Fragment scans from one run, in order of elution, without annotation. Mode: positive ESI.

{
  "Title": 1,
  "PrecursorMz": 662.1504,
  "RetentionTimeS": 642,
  "mz_array": [117.096, 175.138, 375.237, 389.254, 402.263, 409.272, 431.282, 433.280, 438.292, 447.296, 460.305, 489.324, 491.321, 505.338, 549.364, 563.380, 607.405, 621.421],
  "intensity_array": [83, 59, 51, 75, 59, 54, 64, 71, 46, 100, 59, 54, 74, 88, 57, 83, 68, 76]
}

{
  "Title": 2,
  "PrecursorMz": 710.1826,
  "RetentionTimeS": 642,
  "mz_array": [115.081, 117.096, 157.126, 175.137, 233.179, 389.255, 405.248, 438.292, 446.290, 447.297, 463.291, 505.337, 521.334, 563.380, 621.424, 637.418, 679.464, 695.460],
  "intensity_array": [36, 100, 42, 70, 40, 38, 40, 35, 39, 62, 40, 56, 35, 49, 48, 39, 54, 42]
}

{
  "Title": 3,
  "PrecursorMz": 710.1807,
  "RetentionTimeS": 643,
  "mz_array": [99.086, 115.080, 117.097, 157.126, 175.138, 233.180, 389.254, 417.269, 446.289, 447.295, 463.292, 475.309, 505.337, 563.379, 621.422, 637.417, 679.465, 695.455],
  "intensity_array": [51, 40, 100, 44, 81, 47, 55, 41, 47, 78, 41, 46, 67, 54, 56, 44, 65, 48]
}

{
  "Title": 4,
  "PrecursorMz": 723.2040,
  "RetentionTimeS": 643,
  "mz_array": [117.096, 175.138, 233.179, 389.255, 410.262, 438.292, 439.283, 447.297, 468.305, 497.324, 505.339, 563.380, 621.422, 679.465, 681.444, 720.819, 721.154, 721.488],
  "intensity_array": [100, 95, 54, 61, 60, 52, 52, 79, 73, 54, 70, 56, 72, 63, 49, 57, 70, 67]
}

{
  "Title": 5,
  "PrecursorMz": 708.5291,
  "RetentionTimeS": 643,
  "mz_array": [117.097, 157.126, 175.138, 389.255, 405.250, 409.271, 417.268, 446.289, 447.297, 463.293, 467.313, 504.333, 505.336, 563.379, 621.422, 637.416, 679.464, 695.459],
  "intensity_array": [100, 48, 95, 63, 51, 44, 42, 54, 79, 45, 42, 51, 75, 51, 58, 44, 69, 54]
}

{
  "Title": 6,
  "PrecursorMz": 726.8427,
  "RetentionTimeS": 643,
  "mz_array": [117.096, 175.138, 381.243, 389.254, 409.269, 410.262, 438.292, 439.283, 447.297, 467.312, 468.303, 497.327, 505.336, 526.348, 563.381, 621.422, 679.465, 681.443],
  "intensity_array": [87, 66, 60, 71, 65, 67, 66, 79, 100, 61, 78, 84, 77, 66, 76, 83, 81, 59]
}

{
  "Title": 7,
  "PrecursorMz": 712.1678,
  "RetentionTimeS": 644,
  "mz_array": [117.096, 175.137, 388.247, 389.255, 409.270, 417.267, 438.292, 446.290, 447.296, 467.314, 475.310, 504.330, 505.338, 533.351, 563.379, 621.422, 679.464, 695.458],
  "intensity_array": [100, 60, 50, 69, 61, 60, 56, 81, 99, 60, 65, 67, 78, 51, 76, 68, 80, 57]
}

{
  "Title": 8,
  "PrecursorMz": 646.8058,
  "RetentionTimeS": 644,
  "mz_array": [117.097, 175.138, 313.203, 331.213, 380.250, 389.256, 409.272, 438.292, 438.795, 447.296, 467.312, 467.815, 496.335, 505.339, 506.342, 563.380, 621.422, 622.427],
  "intensity_array": [52, 39, 28, 26, 40, 78, 51, 54, 27, 100, 50, 29, 40, 89, 25, 83, 88, 30]
}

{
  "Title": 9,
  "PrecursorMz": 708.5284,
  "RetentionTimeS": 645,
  "mz_array": [99.086, 117.096, 157.127, 175.138, 389.253, 405.251, 438.292, 446.290, 447.296, 467.313, 475.309, 504.331, 505.337, 563.381, 621.422, 637.418, 679.467, 695.462],
  "intensity_array": [44, 100, 44, 74, 55, 44, 47, 54, 83, 47, 48, 55, 61, 61, 58, 48, 62, 55]
}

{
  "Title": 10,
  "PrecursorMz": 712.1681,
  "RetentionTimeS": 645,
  "mz_array": [117.096, 175.138, 389.255, 405.251, 409.271, 417.270, 438.292, 446.290, 447.297, 463.292, 467.314, 475.310, 504.333, 505.340, 563.378, 621.425, 679.466, 695.460],
  "intensity_array": [83, 61, 79, 62, 66, 80, 76, 90, 94, 59, 66, 80, 75, 100, 70, 94, 92, 66]
}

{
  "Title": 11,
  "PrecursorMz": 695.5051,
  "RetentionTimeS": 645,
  "mz_array": [117.096, 157.128, 175.138, 233.180, 389.255, 409.271, 419.267, 447.298, 453.298, 467.311, 477.306, 482.321, 505.337, 563.380, 593.393, 621.420, 651.432, 679.466],
  "intensity_array": [100, 49, 69, 50, 64, 45, 53, 78, 51, 51, 50, 57, 65, 61, 56, 73, 54, 73]
}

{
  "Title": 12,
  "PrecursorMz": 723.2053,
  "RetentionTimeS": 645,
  "mz_array": [117.096, 157.127, 175.138, 389.255, 409.270, 438.290, 439.282, 447.296, 468.303, 505.336, 563.382, 621.422, 679.465, 681.446, 697.148, 697.481, 721.149, 721.489],
  "intensity_array": [100, 47, 83, 55, 47, 47, 53, 71, 60, 59, 52, 57, 72, 52, 75, 53, 55, 49]
}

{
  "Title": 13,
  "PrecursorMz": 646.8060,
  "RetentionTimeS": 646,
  "mz_array": [117.096, 175.138, 313.203, 380.250, 389.254, 409.270, 438.291, 438.793, 447.296, 467.312, 496.333, 505.337, 506.342, 525.354, 563.379, 564.383, 621.420, 622.423],
  "intensity_array": [52, 39, 27, 39, 78, 52, 58, 26, 100, 42, 38, 93, 26, 28, 82, 27, 89, 29]
}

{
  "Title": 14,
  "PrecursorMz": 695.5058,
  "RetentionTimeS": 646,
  "mz_array": [117.097, 175.138, 233.179, 389.253, 395.254, 419.266, 424.277, 447.297, 453.296, 477.308, 482.318, 505.338, 535.346, 563.379, 593.391, 621.421, 651.432, 679.463],
  "intensity_array": [100, 77, 52, 75, 49, 58, 49, 97, 69, 64, 60, 76, 63, 83, 55, 78, 68, 83]
}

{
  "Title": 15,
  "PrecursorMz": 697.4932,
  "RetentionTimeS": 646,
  "mz_array": [117.096, 380.251, 389.254, 395.253, 409.271, 419.264, 424.275, 438.292, 447.296, 453.297, 467.312, 482.317, 505.338, 511.339, 563.379, 621.422, 651.432, 679.463],
  "intensity_array": [98, 60, 79, 74, 61, 75, 84, 74, 100, 77, 72, 83, 84, 70, 73, 84, 65, 86]
}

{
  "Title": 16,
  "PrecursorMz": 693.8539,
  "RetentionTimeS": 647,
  "mz_array": [117.096, 175.138, 389.254, 395.255, 409.272, 419.266, 424.276, 438.292, 447.295, 453.297, 477.306, 505.338, 511.338, 563.379, 593.387, 621.420, 651.433, 679.463],
  "intensity_array": [100, 91, 75, 59, 59, 71, 70, 66, 91, 73, 78, 79, 62, 79, 58, 76, 59, 85]
}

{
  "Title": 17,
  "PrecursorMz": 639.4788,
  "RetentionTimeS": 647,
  "mz_array": [117.096, 175.137, 233.178, 313.201, 351.229, 380.250, 389.254, 409.270, 438.293, 438.795, 447.295, 448.302, 467.312, 467.810, 496.331, 505.337, 563.379, 621.420],
  "intensity_array": [70, 58, 51, 31, 32, 38, 80, 63, 47, 31, 100, 26, 51, 26, 44, 79, 61, 49]
}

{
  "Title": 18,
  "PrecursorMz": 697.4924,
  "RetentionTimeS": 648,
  "mz_array": [117.097, 175.138, 389.254, 395.255, 409.271, 419.264, 424.275, 438.292, 447.296, 453.297, 477.306, 482.318, 505.338, 511.339, 563.380, 621.422, 651.432, 679.465],
  "intensity_array": [90, 60, 77, 61, 78, 66, 74, 78, 100, 86, 59, 70, 74, 61, 75, 76, 61, 82]
}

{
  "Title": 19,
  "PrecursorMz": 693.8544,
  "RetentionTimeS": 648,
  "mz_array": [117.096, 175.138, 389.256, 395.256, 409.272, 419.265, 424.277, 438.293, 447.297, 453.299, 467.314, 477.307, 482.319, 505.337, 563.381, 621.420, 651.433, 679.463],
  "intensity_array": [100, 77, 68, 56, 60, 74, 77, 72, 100, 70, 57, 66, 70, 81, 73, 89, 66, 84]
}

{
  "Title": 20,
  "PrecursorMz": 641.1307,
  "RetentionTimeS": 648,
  "mz_array": [115.081, 117.096, 157.127, 175.138, 186.130, 233.179, 313.202, 380.252, 389.254, 409.273, 438.293, 447.296, 467.313, 496.334, 505.338, 563.380, 564.381, 621.420],
  "intensity_array": [23, 76, 27, 52, 21, 30, 21, 35, 77, 40, 32, 100, 39, 28, 82, 69, 21, 68]
}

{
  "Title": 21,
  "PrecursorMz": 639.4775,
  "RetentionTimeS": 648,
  "mz_array": [99.085, 115.081, 117.096, 157.127, 175.137, 186.129, 233.180, 331.212, 380.252, 389.255, 409.271, 438.292, 447.295, 467.314, 496.334, 505.339, 563.379, 621.422],
  "intensity_array": [32, 32, 78, 35, 53, 35, 37, 36, 43, 73, 54, 69, 100, 52, 36, 79, 66, 58]
}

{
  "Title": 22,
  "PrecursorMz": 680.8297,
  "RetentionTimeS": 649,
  "mz_array": [117.096, 175.138, 389.253, 433.281, 438.291, 447.296, 491.321, 505.338, 563.381, 607.406, 621.420, 665.449, 677.461, 677.713, 677.967, 678.460, 678.703, 678.954],
  "intensity_array": [99, 58, 70, 49, 48, 69, 51, 72, 61, 53, 57, 47, 86, 100, 69, 80, 59, 48]
}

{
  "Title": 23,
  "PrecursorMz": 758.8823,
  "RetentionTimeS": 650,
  "mz_array": [99.085, 115.081, 117.097, 133.091, 157.128, 175.138, 233.179, 419.266, 447.299, 461.295, 475.310, 505.340, 563.380, 621.424, 679.463, 755.177, 755.513, 755.843],
  "intensity_array": [42, 33, 100, 34, 59, 64, 55, 30, 29, 33, 28, 33, 28, 32, 35, 28, 46, 39]
}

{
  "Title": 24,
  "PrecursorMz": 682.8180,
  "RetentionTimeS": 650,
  "mz_array": [117.097, 175.138, 389.255, 402.266, 409.273, 431.283, 433.282, 438.292, 447.297, 460.307, 467.312, 496.336, 505.338, 563.381, 607.405, 621.423, 665.448, 679.465],
  "intensity_array": [100, 76, 74, 68, 72, 84, 79, 65, 100, 77, 73, 64, 84, 65, 66, 63, 69, 97]
}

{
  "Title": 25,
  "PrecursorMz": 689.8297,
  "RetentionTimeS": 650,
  "mz_array": [99.086, 115.081, 117.096, 157.127, 175.138, 233.180, 389.255, 419.264, 424.276, 447.298, 477.309, 505.340, 535.349, 563.380, 593.394, 621.419, 651.430, 679.463],
  "intensity_array": [34, 39, 100, 47, 69, 43, 38, 55, 30, 57, 55, 55, 38, 43, 42, 45, 38, 46]
}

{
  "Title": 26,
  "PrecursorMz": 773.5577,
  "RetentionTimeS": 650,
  "mz_array": [99.086, 115.080, 117.096, 133.092, 157.127, 175.138, 186.129, 233.179, 389.253, 425.268, 447.296, 505.340, 541.350, 621.421, 679.465, 737.510, 769.499, 770.188],
  "intensity_array": [33, 35, 100, 32, 39, 70, 26, 38, 30, 31, 43, 49, 28, 31, 41, 45, 29, 26]
}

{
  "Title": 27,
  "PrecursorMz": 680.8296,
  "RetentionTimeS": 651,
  "mz_array": [117.096, 175.136, 389.253, 431.282, 433.280, 447.296, 460.304, 489.321, 491.321, 505.338, 549.364, 563.379, 607.404, 621.422, 665.446, 677.455, 677.708, 677.960],
  "intensity_array": [100, 54, 83, 60, 70, 89, 51, 49, 66, 77, 62, 63, 56, 68, 69, 52, 58, 52]
}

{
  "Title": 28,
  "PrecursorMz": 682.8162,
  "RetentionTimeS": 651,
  "mz_array": [117.096, 380.249, 389.254, 402.261, 409.269, 431.282, 433.279, 438.291, 447.295, 460.304, 489.322, 491.322, 496.333, 505.335, 563.378, 621.417, 665.447, 679.461],
  "intensity_array": [68, 63, 68, 67, 61, 69, 74, 53, 100, 67, 56, 62, 53, 73, 63, 64, 65, 82]
}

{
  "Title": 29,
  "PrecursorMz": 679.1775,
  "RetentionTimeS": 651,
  "mz_array": [117.096, 175.137, 375.237, 380.249, 389.254, 409.268, 431.283, 433.280, 438.292, 447.295, 460.303, 491.320, 505.338, 549.365, 563.378, 621.421, 665.446, 677.458],
  "intensity_array": [83, 61, 52, 50, 68, 55, 53, 68, 55, 100, 59, 52, 75, 50, 68, 74, 61, 72]
}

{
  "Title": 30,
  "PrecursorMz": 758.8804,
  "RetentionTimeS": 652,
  "mz_array": [99.086, 115.080, 117.096, 133.091, 157.127, 175.137, 233.178, 389.254, 447.297, 490.315, 505.336, 519.338, 563.374, 621.424, 679.460, 725.468, 737.505, 755.509],
  "intensity_array": [44, 43, 100, 34, 55, 74, 50, 39, 38, 32, 39, 38, 34, 46, 31, 35, 41, 43]
}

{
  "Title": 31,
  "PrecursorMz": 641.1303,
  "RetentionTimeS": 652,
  "mz_array": [99.086, 115.080, 117.096, 175.137, 233.179, 371.246, 389.252, 409.270, 429.286, 438.293, 447.294, 467.313, 496.333, 505.337, 506.341, 525.356, 563.380, 621.419],
  "intensity_array": [31, 36, 86, 71, 44, 43, 72, 37, 32, 54, 99, 56, 34, 100, 31, 32, 89, 75]
}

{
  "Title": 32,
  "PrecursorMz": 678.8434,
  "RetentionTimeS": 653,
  "mz_array": [117.096, 175.137, 389.254, 402.262, 409.269, 431.282, 433.279, 438.290, 447.293, 460.302, 467.310, 489.320, 491.322, 505.336, 563.377, 607.404, 621.420, 665.446],
  "intensity_array": [100, 57, 64, 55, 58, 61, 60, 56, 74, 60, 55, 51, 63, 86, 71, 61, 72, 75]
}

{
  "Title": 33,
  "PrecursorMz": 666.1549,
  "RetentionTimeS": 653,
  "mz_array": [117.095, 175.136, 186.128, 380.247, 389.254, 409.269, 438.289, 447.295, 467.310, 496.332, 505.336, 525.354, 563.376, 621.420, 662.782, 663.121, 663.452, 663.790],
  "intensity_array": [59, 48, 35, 44, 64, 46, 58, 100, 51, 53, 85, 37, 79, 72, 56, 90, 62, 37]
}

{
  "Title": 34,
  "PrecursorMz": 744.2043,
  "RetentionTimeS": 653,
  "mz_array": [99.085, 115.081, 117.095, 157.127, 175.137, 233.178, 389.255, 391.233, 447.296, 468.300, 505.334, 563.376, 621.423, 623.397, 679.462, 737.501, 739.481, 740.834],
  "intensity_array": [43, 30, 100, 52, 66, 36, 39, 32, 47, 30, 46, 37, 35, 31, 32, 36, 35, 42]
}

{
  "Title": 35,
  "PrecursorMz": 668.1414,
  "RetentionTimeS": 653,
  "mz_array": [117.095, 175.136, 380.248, 389.254, 409.270, 409.770, 438.289, 438.792, 447.294, 467.312, 467.814, 496.333, 505.337, 525.353, 563.378, 621.419, 648.444, 666.451],
  "intensity_array": [60, 40, 66, 81, 77, 41, 88, 35, 100, 76, 39, 59, 80, 45, 81, 71, 36, 44]
}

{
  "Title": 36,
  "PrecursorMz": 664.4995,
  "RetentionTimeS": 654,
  "mz_array": [117.096, 175.137, 186.127, 233.179, 313.202, 380.250, 389.254, 409.270, 438.291, 447.296, 467.312, 467.812, 496.333, 505.337, 525.354, 563.377, 621.420, 662.786],
  "intensity_array": [62, 50, 34, 36, 35, 40, 85, 74, 78, 100, 79, 38, 60, 95, 42, 72, 87, 57]
}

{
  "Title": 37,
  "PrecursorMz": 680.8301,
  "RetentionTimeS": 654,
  "mz_array": [117.096, 175.137, 375.237, 389.254, 402.263, 409.271, 431.284, 433.280, 447.296, 460.306, 489.324, 491.321, 505.337, 549.363, 563.378, 607.406, 621.420, 665.446],
  "intensity_array": [100, 76, 63, 76, 59, 63, 71, 85, 99, 64, 62, 79, 90, 72, 82, 80, 87, 91]
}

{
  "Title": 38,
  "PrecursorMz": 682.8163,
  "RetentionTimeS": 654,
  "mz_array": [117.096, 375.237, 389.255, 402.262, 409.270, 431.283, 433.280, 438.290, 447.296, 460.304, 467.312, 489.324, 491.322, 505.338, 563.379, 621.421, 665.447, 679.462],
  "intensity_array": [90, 70, 81, 70, 80, 100, 85, 81, 100, 92, 78, 75, 69, 76, 70, 86, 84, 98]
}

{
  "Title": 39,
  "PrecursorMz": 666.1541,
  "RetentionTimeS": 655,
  "mz_array": [117.096, 175.137, 186.129, 233.179, 380.250, 389.253, 409.271, 438.291, 438.793, 447.295, 467.311, 467.814, 496.334, 505.338, 525.355, 563.379, 621.421, 622.425],
  "intensity_array": [56, 62, 30, 37, 49, 77, 64, 61, 34, 100, 62, 30, 50, 94, 41, 79, 91, 30]
}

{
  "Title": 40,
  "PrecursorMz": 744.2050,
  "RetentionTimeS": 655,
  "mz_array": [99.086, 117.096, 157.126, 175.137, 233.179, 389.253, 439.282, 447.295, 467.311, 468.304, 497.326, 505.339, 563.379, 621.420, 679.462, 737.502, 739.486, 740.496],
  "intensity_array": [40, 100, 48, 77, 42, 34, 48, 62, 38, 39, 40, 50, 47, 52, 47, 51, 34, 39]
}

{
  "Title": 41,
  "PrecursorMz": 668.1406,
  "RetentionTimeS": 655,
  "mz_array": [117.096, 175.137, 313.203, 351.228, 380.250, 389.254, 409.271, 438.292, 438.792, 447.295, 467.312, 467.813, 496.333, 505.337, 525.353, 554.376, 563.379, 621.422],
  "intensity_array": [52, 43, 40, 34, 53, 85, 74, 76, 42, 100, 78, 40, 68, 86, 41, 34, 70, 74]
}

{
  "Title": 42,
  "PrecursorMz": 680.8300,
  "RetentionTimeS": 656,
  "mz_array": [117.096, 175.138, 375.239, 389.254, 402.264, 409.271, 431.283, 433.279, 438.293, 447.297, 489.325, 491.322, 505.338, 549.363, 563.380, 607.406, 621.420, 665.449],
  "intensity_array": [100, 61, 64, 71, 53, 56, 64, 79, 60, 91, 61, 71, 82, 64, 80, 65, 78, 78]
}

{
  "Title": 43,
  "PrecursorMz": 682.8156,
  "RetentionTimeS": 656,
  "mz_array": [117.096, 389.255, 402.264, 409.272, 431.284, 433.280, 438.291, 447.296, 460.305, 467.314, 489.325, 491.323, 505.338, 563.380, 607.406, 621.420, 665.448, 679.465],
  "intensity_array": [77, 86, 71, 78, 100, 76, 74, 89, 85, 78, 72, 73, 87, 74, 72, 84, 78, 88]
}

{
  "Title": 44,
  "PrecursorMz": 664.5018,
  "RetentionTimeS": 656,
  "mz_array": [117.096, 175.138, 233.179, 351.230, 371.244, 380.250, 389.255, 409.271, 438.293, 438.794, 447.296, 467.313, 496.334, 496.836, 505.337, 525.356, 563.380, 621.421],
  "intensity_array": [53, 46, 30, 29, 31, 48, 77, 70, 70, 34, 100, 68, 52, 31, 89, 33, 80, 86]
}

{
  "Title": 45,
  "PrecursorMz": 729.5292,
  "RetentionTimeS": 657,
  "mz_array": [99.086, 117.095, 157.127, 175.138, 233.178, 389.254, 405.251, 447.298, 463.292, 475.310, 504.332, 505.337, 563.378, 621.422, 637.417, 679.464, 695.459, 726.495],
  "intensity_array": [49, 100, 63, 71, 45, 56, 46, 65, 54, 45, 49, 67, 53, 46, 43, 63, 45, 39]
}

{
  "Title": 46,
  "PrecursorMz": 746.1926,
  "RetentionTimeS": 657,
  "mz_array": [117.096, 175.137, 409.272, 438.292, 439.282, 447.295, 467.311, 468.303, 496.335, 497.325, 505.338, 526.346, 563.378, 621.424, 679.463, 681.442, 737.505, 739.492],
  "intensity_array": [100, 74, 68, 64, 76, 90, 58, 71, 58, 80, 80, 63, 73, 85, 86, 59, 92, 63]
}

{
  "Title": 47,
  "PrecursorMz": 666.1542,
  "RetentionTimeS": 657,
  "mz_array": [117.096, 175.137, 186.128, 313.202, 380.249, 389.254, 409.269, 409.772, 438.290, 447.294, 467.311, 467.814, 496.332, 505.336, 525.354, 563.378, 621.420, 622.425],
  "intensity_array": [60, 48, 27, 29, 41, 74, 56, 30, 65, 100, 63, 29, 47, 96, 34, 83, 90, 28]
}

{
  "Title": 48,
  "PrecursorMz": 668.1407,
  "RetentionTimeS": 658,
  "mz_array": [117.096, 175.137, 313.201, 380.249, 389.253, 409.270, 409.772, 438.291, 438.792, 447.295, 467.312, 467.814, 496.332, 505.336, 525.353, 563.379, 621.419, 622.424],
  "intensity_array": [50, 37, 33, 62, 74, 78, 37, 75, 40, 100, 77, 38, 57, 87, 49, 74, 85, 36]
}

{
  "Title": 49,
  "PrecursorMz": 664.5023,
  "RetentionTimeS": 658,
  "mz_array": [117.096, 175.137, 233.179, 313.202, 331.212, 380.250, 389.253, 409.270, 438.291, 438.793, 447.294, 467.312, 467.814, 496.333, 505.336, 525.353, 563.378, 621.420],
  "intensity_array": [58, 50, 29, 29, 28, 45, 80, 69, 75, 31, 100, 72, 35, 57, 98, 33, 82, 88]
}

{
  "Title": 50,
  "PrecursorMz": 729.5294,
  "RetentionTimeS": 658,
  "mz_array": [99.086, 117.096, 157.126, 175.137, 233.178, 389.254, 417.269, 446.289, 447.295, 463.290, 475.307, 504.329, 505.336, 563.379, 621.419, 637.416, 679.463, 695.456],
  "intensity_array": [44, 100, 53, 69, 38, 55, 52, 40, 65, 39, 57, 43, 66, 55, 53, 42, 59, 41]
}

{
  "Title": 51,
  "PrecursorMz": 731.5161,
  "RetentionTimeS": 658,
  "mz_array": [117.096, 175.137, 380.249, 389.254, 409.270, 417.267, 438.291, 446.287, 447.294, 475.307, 496.334, 504.329, 505.335, 562.373, 563.377, 621.423, 679.462, 695.456],
  "intensity_array": [89, 77, 67, 84, 65, 71, 84, 100, 92, 100, 71, 66, 85, 65, 71, 76, 73, 65]
}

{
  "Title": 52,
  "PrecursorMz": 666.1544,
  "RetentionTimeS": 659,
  "mz_array": [117.096, 175.137, 380.249, 389.253, 409.270, 409.772, 438.291, 438.793, 447.296, 467.312, 467.814, 496.333, 505.338, 525.353, 563.379, 564.383, 621.420, 622.423],
  "intensity_array": [55, 45, 46, 81, 56, 27, 67, 31, 100, 61, 33, 48, 98, 35, 85, 27, 91, 28]
}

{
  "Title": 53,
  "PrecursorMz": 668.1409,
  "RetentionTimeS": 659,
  "mz_array": [117.096, 175.137, 313.202, 351.229, 380.250, 389.253, 409.269, 409.772, 438.291, 438.793, 447.296, 467.311, 467.815, 496.333, 505.336, 525.354, 563.379, 621.420],
  "intensity_array": [53, 43, 38, 36, 63, 77, 79, 35, 84, 45, 100, 78, 44, 60, 84, 49, 80, 85]
}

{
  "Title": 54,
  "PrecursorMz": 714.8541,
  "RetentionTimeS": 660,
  "mz_array": [117.096, 157.128, 175.137, 361.224, 389.254, 419.265, 438.290, 447.296, 453.296, 477.306, 482.318, 505.335, 563.380, 621.422, 651.432, 667.792, 679.462, 709.473],
  "intensity_array": [100, 52, 70, 46, 52, 54, 49, 69, 58, 53, 48, 56, 48, 65, 45, 51, 61, 46]
}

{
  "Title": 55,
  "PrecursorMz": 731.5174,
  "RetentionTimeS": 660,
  "mz_array": [117.096, 175.137, 380.249, 388.247, 389.252, 405.249, 409.270, 417.267, 438.292, 446.289, 447.296, 467.312, 475.310, 504.329, 505.337, 563.377, 621.423, 679.465],
  "intensity_array": [81, 81, 66, 69, 78, 70, 72, 86, 92, 85, 100, 75, 97, 76, 89, 77, 81, 96]
}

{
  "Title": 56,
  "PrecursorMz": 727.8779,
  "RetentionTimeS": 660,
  "mz_array": [117.096, 175.137, 389.254, 405.249, 409.268, 417.269, 438.292, 446.289, 447.294, 463.290, 467.314, 475.307, 504.331, 563.380, 637.415, 679.463, 695.457, 725.489],
  "intensity_array": [100, 87, 59, 55, 55, 61, 58, 64, 78, 60, 54, 60, 68, 64, 54, 64, 58, 54]
}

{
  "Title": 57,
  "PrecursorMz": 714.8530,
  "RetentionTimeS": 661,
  "mz_array": [117.096, 175.137, 389.253, 419.267, 424.275, 438.294, 447.296, 453.298, 477.307, 482.319, 505.338, 535.345, 563.378, 593.391, 621.420, 651.432, 679.465, 709.475],
  "intensity_array": [100, 59, 55, 58, 46, 41, 60, 55, 59, 43, 60, 45, 51, 45, 58, 50, 57, 51]
}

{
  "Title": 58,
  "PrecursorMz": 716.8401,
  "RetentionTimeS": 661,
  "mz_array": [117.097, 175.137, 389.255, 395.254, 409.269, 419.264, 424.277, 438.291, 447.295, 453.296, 467.313, 482.319, 505.337, 511.339, 563.378, 621.422, 679.463, 709.474],
  "intensity_array": [95, 68, 75, 84, 76, 79, 88, 88, 96, 100, 91, 91, 83, 68, 75, 71, 81, 84]
}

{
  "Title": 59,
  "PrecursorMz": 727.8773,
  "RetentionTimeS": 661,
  "mz_array": [117.096, 175.138, 389.255, 405.249, 409.270, 417.269, 446.289, 447.295, 463.290, 475.309, 504.331, 505.337, 533.352, 563.379, 621.419, 679.463, 695.461, 725.491],
  "intensity_array": [100, 75, 52, 51, 51, 71, 67, 76, 51, 62, 53, 67, 57, 64, 58, 83, 60, 53]
}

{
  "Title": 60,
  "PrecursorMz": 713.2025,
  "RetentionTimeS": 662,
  "mz_array": [117.096, 175.137, 395.256, 409.271, 419.264, 424.277, 438.291, 447.296, 453.298, 467.313, 477.307, 482.317, 505.337, 563.379, 621.418, 651.431, 679.462, 709.472],
  "intensity_array": [100, 72, 59, 66, 61, 64, 66, 70, 63, 57, 60, 74, 64, 66, 62, 59, 79, 70]
}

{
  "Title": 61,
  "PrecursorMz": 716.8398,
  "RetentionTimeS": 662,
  "mz_array": [117.096, 389.253, 409.269, 419.264, 424.274, 438.290, 447.295, 453.296, 467.311, 482.318, 496.331, 505.338, 511.338, 563.375, 621.421, 651.429, 679.460, 709.473],
  "intensity_array": [80, 77, 63, 64, 83, 81, 81, 100, 64, 96, 66, 84, 69, 64, 77, 67, 91, 70]
}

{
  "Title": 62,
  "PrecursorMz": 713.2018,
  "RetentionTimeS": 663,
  "mz_array": [117.096, 175.137, 233.179, 389.253, 395.253, 419.263, 424.275, 438.290, 447.294, 453.296, 467.310, 482.317, 505.336, 563.378, 621.419, 651.430, 679.461, 709.472],
  "intensity_array": [100, 69, 52, 61, 59, 61, 63, 59, 89, 74, 71, 56, 68, 56, 69, 61, 67, 56]
}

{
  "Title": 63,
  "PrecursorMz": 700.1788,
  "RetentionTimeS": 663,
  "mz_array": [115.080, 117.096, 175.137, 389.253, 402.261, 431.281, 433.279, 447.295, 460.305, 491.320, 505.337, 563.378, 607.407, 621.422, 665.446, 696.811, 697.140, 697.477],
  "intensity_array": [49, 100, 91, 59, 53, 63, 58, 73, 52, 46, 77, 55, 49, 57, 47, 66, 89, 62]
}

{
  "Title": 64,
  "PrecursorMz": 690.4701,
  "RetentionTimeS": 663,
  "mz_array": [117.096, 389.251, 447.293, 505.335, 667.457, 667.793, 668.126, 668.459, 668.795, 686.805, 687.140, 687.476, 687.809, 687.966, 688.139, 688.225, 688.470, 688.969],
  "intensity_array": [5, 5, 5, 4, 85, 100, 67, 30, 14, 16, 29, 24, 9, 5, 5, 5, 7, 6]
}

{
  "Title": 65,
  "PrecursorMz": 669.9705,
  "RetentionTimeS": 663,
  "mz_array": [667.457, 667.792, 668.126, 668.461],
  "intensity_array": [84, 100, 60, 27]
}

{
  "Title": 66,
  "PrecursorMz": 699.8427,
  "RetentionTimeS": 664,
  "mz_array": [99.085, 115.080, 117.096, 175.137, 389.252, 402.260, 431.286, 433.279, 438.290, 447.294, 467.310, 491.321, 505.334, 563.379, 607.405, 621.417, 679.459, 697.141],
  "intensity_array": [47, 47, 100, 71, 53, 49, 49, 65, 46, 73, 47, 46, 79, 65, 55, 68, 67, 51]
}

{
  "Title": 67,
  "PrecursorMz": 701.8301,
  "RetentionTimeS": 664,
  "mz_array": [117.095, 175.137, 389.250, 402.259, 409.267, 431.280, 433.278, 438.290, 447.294, 460.304, 467.312, 489.322, 496.331, 505.334, 563.377, 607.402, 621.417, 679.460],
  "intensity_array": [100, 65, 72, 58, 65, 81, 74, 72, 79, 94, 58, 72, 60, 88, 63, 60, 84, 83]
}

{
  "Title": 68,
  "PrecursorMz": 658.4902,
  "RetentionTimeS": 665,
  "mz_array": [117.096, 157.126, 175.137, 233.177, 380.247, 389.254, 409.269, 438.292, 447.293, 467.311, 496.331, 505.333, 563.375, 621.416, 655.444, 655.696, 655.943, 656.193],
  "intensity_array": [68, 41, 71, 46, 40, 85, 47, 58, 88, 58, 38, 64, 59, 50, 76, 100, 73, 55]
}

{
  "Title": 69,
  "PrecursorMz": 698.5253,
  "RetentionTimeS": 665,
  "mz_array": [117.096, 175.137, 389.254, 409.268, 431.281, 433.278, 438.290, 447.293, 460.301, 467.310, 489.320, 491.319, 496.329, 505.337, 563.374, 621.420, 665.445, 679.457],
  "intensity_array": [100, 72, 63, 63, 70, 83, 65, 64, 81, 72, 55, 57, 58, 71, 56, 69, 76, 61]
}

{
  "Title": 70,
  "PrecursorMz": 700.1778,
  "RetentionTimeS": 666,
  "mz_array": [117.095, 175.136, 389.253, 402.261, 409.268, 431.281, 433.279, 438.291, 447.294, 460.302, 467.310, 505.335, 549.361, 563.376, 607.403, 621.416, 665.442, 679.462],
  "intensity_array": [100, 63, 62, 55, 50, 58, 68, 53, 73, 60, 55, 78, 50, 59, 55, 71, 58, 79]
}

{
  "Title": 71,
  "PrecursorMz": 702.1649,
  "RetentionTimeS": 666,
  "mz_array": [117.095, 175.136, 375.237, 389.252, 402.259, 431.281, 433.279, 438.290, 447.292, 460.302, 467.313, 489.322, 491.319, 505.335, 563.376, 621.418, 665.442, 679.460],
  "intensity_array": [87, 71, 77, 81, 82, 99, 100, 96, 82, 99, 95, 96, 79, 82, 85, 78, 77, 91]
}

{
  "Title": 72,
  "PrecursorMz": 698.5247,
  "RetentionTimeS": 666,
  "mz_array": [117.095, 175.136, 375.237, 389.252, 409.268, 431.280, 433.278, 438.290, 447.294, 460.306, 467.310, 489.322, 491.319, 505.338, 563.376, 621.419, 665.445, 679.457],
  "intensity_array": [100, 82, 59, 71, 69, 82, 72, 71, 84, 67, 76, 72, 65, 82, 67, 72, 65, 75]
}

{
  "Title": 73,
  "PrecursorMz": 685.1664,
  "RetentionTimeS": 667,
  "mz_array": [117.095, 175.136, 380.247, 389.254, 409.268, 438.290, 447.293, 467.310, 496.332, 505.335, 563.378, 621.420, 679.464, 682.133, 682.203, 682.463, 682.801, 683.137],
  "intensity_array": [33, 34, 30, 37, 31, 37, 45, 33, 30, 34, 41, 46, 44, 100, 34, 100, 70, 39]
}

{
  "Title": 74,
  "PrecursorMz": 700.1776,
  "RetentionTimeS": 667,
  "mz_array": [117.096, 175.137, 389.253, 402.260, 431.281, 433.277, 438.289, 447.294, 460.304, 489.323, 491.321, 505.335, 549.362, 563.379, 607.404, 621.419, 665.446, 679.459],
  "intensity_array": [100, 67, 65, 54, 56, 70, 60, 79, 59, 57, 62, 77, 55, 69, 60, 65, 72, 73]
}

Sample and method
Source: Mus musculus
Acquired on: impact
Extract: 50% methanol
Infection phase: post
Health: healthy
Time: day 14 post-infection
Latitude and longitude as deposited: 32.84 N, 117.26 W
Material: feces
Treatment: uninfected control
Method: LC-MS C18 positive ESI, maXis Impact
